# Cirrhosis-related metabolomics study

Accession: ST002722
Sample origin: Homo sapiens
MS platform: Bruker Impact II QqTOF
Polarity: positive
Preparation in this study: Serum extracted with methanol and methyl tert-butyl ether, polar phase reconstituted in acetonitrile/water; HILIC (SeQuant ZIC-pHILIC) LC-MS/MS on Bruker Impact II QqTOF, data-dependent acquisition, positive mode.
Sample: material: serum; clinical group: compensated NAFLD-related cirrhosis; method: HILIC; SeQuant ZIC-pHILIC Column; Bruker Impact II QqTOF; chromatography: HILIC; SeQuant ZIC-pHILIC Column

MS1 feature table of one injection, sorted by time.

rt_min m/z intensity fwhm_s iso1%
16.58 287.170 8.0e2 15 -
16.59 309.153 5.3e2 10 -
16.60 148.060 4.5e2 7 -
16.63 266.190 1.1e3 18 -
16.68 189.134 2.5e3 20 -
16.71 125.071 5.9e2 10 -
16.71 177.060 5.3e2 23 -
16.83 311.201 6.3e2 11 -
16.84 264.217 4.9e2 10 -
16.86 83.022 2.0e3 21 -
16.90 173.984 4.9e2 11 -
16.90 175.027 4.6e2 11 -
16.96 158.995 3.7e2 9 -
16.97 349.231 2.5e3 11 -
16.97 158.091 9.8e2 22 -
16.98 545.323 1.1e3 7 -
17.03 292.198 2.0e3 10 -
17.03 393.195 1.2e3 13 -
17.03 140.067 1.2e3 19 -
17.03 82.026 7.6e2 25 -
17.08 369.074 1.8e3 12 -
17.08 497.180 1.4e3 9 -
17.08 415.176 1.3e3 12 -
17.08 240.966 1.0e3 34 -
17.08 344.984 5.0e2 18 -
17.13 568.980 2.5e3 12 -
17.13 732.986 2.5e3 18 -
17.13 615.083 1.6e3 12 -
17.13 533.081 1.4e3 12 -
17.13 180.073 1.2e3 12 -
17.13 138.052 5.9e2 18 -
17.18 814.991 2.4e3 24 -
17.18 623.998 1.5e3 48 -
17.18 780.997 1.2e3 25 -
17.18 896.993 9.2e2 54 -
17.18 904.002 9.0e2 51 -
17.18 177.060 8.3e2 25 -
17.18 729.055 7.4e2 12 -
17.18 508.990 5.9e2 48 -
17.23 711.103 1.5e3 21 -
